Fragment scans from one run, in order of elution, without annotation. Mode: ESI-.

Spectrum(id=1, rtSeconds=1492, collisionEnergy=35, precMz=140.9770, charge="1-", msms=[(114.009, 4), (111.019, 2), (98.023, 3), (74.993, 100), (63.961, 3), (56.995, 3)])

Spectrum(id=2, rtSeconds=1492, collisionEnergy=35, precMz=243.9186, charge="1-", msms=[(243.919, 7), (206.949, 50), (188.939, 100), (162.959, 8), (59.984, 2), (56.995, 23)])

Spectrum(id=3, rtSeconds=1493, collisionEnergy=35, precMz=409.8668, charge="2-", msms=[(418.866, 20), (409.867, 100), (400.868, 79), (389.870, 86), (378.873, 32), (352.894, 20), (294.903, 24), (246.930, 41), (188.939, 30), (74.993, 28)])

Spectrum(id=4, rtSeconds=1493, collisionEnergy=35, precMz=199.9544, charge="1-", msms=[(173.046, 15), (159.030, 4), (158.035, 4), (146.035, 9), (94.992, 5), (93.990, 100), (91.029, 4), (80.916, 15), (65.997, 6), (65.013, 8)])

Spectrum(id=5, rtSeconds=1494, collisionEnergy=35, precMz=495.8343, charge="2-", msms=[(495.835, 100), (484.838, 6), (482.845, 6), (458.858, 7), (400.867, 41), (312.914, 7), (294.903, 12), (246.930, 8), (206.949, 6), (188.939, 13)])

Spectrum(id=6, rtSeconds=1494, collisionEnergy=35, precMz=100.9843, msms=[(98.055, 6), (60.992, 50), (56.995, 100)])

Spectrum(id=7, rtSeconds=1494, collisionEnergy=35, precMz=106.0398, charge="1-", msms=[(106.040, 100), (102.913, 1), (79.029, 1), (74.050, 1), (65.997, 4), (65.013, 15), (64.018, 9)])

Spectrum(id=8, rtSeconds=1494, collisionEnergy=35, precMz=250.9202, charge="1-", msms=[(246.930, 10), (224.948, 3), (206.949, 15), (206.937, 3), (188.939, 37), (140.965, 7), (75.993, 8), (74.993, 100), (65.013, 3), (56.995, 4)])

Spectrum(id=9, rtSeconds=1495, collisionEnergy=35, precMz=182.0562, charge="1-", msms=[(182.057, 8), (159.976, 14), (155.045, 7), (142.962, 16), (141.965, 40), (125.035, 9), (76.990, 36), (75.993, 100), (74.993, 15), (63.961, 8)])

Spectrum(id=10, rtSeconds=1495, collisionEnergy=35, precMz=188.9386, msms=[(188.939, 100), (162.959, 7), (59.984, 14), (56.995, 80)])

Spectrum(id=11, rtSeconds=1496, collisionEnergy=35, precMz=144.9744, msms=[(126.844, 5), (118.040, 22), (104.077, 5), (100.984, 10), (77.013, 5), (65.021, 6), (60.992, 14), (59.940, 7), (56.995, 100), (55.028, 5)])

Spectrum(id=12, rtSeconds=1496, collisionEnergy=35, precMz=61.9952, msms=[(61.995, 100), (56.007, 1)])

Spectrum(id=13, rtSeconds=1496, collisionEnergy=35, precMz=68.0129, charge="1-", msms=[(68.013, 100), (65.997, 3), (50.002, 38)])

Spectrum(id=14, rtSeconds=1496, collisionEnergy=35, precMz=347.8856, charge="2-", msms=[(506.832, 13), (400.868, 84), (347.886, 17), (312.914, 33), (294.904, 72), (215.119, 5), (206.950, 36), (188.939, 100), (162.959, 6), (56.995, 12)])

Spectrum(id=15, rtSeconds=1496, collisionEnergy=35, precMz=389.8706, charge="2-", msms=[(400.868, 73), (389.871, 100), (378.874, 38), (352.895, 24), (334.896, 100), (312.915, 52), (294.904, 84), (246.930, 60), (206.949, 29), (188.939, 70)])

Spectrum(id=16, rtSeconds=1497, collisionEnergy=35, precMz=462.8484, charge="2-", msms=[(484.838, 16), (462.849, 80), (458.858, 11), (443.354, 12), (442.853, 100), (400.868, 58), (378.873, 13), (294.903, 16), (246.930, 18), (188.939, 20)])

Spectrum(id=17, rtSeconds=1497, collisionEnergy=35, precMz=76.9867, msms=[(76.987, 5), (59.984, 100)])

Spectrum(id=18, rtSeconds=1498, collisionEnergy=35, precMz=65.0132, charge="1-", msms=[(65.013, 100), (64.005, 4)])

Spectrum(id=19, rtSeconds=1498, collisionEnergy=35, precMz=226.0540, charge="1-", msms=[(226.054, 68), (216.770, 7), (199.062, 7), (172.051, 4), (156.012, 100), (141.001, 43), (93.033, 4), (92.049, 10), (63.961, 4), (57.033, 70)])

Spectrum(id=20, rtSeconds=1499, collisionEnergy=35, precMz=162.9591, msms=[(162.959, 17), (140.977, 39), (122.966, 66), (96.987, 3), (56.995, 100)])

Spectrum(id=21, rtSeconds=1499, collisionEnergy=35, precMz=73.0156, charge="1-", msms=[(73.016, 100), (68.330, 3), (64.886, 3), (60.136, 3), (60.098, 3), (57.992, 10), (57.982, 3), (54.057, 3), (53.955, 3), (51.486, 3)])

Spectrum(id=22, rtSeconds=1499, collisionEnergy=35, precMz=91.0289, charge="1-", msms=[(91.029, 100), (77.034, 1), (74.990, 4), (65.013, 2), (64.018, 5), (64.006, 1), (50.002, 26)])

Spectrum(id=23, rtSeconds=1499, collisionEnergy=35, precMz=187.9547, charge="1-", msms=[(163.062, 10), (163.050, 15), (149.977, 10), (149.035, 10), (148.051, 12), (84.989, 13), (74.993, 11), (65.997, 12), (59.984, 9), (56.995, 100)])

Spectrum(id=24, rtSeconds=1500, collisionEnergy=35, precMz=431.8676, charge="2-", msms=[(419.368, 5), (418.866, 25), (400.867, 100), (363.887, 4), (356.904, 5), (349.884, 9), (312.915, 18), (294.903, 29), (206.950, 11), (188.939, 28)])

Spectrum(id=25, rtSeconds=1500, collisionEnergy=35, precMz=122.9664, msms=[(122.967, 10), (121.152, 3), (81.085, 3), (81.045, 6), (65.997, 3), (65.013, 9), (61.927, 3), (59.984, 34), (56.995, 100), (50.957, 3)])

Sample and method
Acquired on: Q Exactive
Method: HILIC negative mode DDA
Time: 12 hours
Treatment: 13C7,15N-labelled homarine
Setting: Puget Sound seawater, 8 m depth, summer
Dose: 90 nM
Latitude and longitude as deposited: 48.15 N, 123.01 W
Material: marine particulate matter on filter
Data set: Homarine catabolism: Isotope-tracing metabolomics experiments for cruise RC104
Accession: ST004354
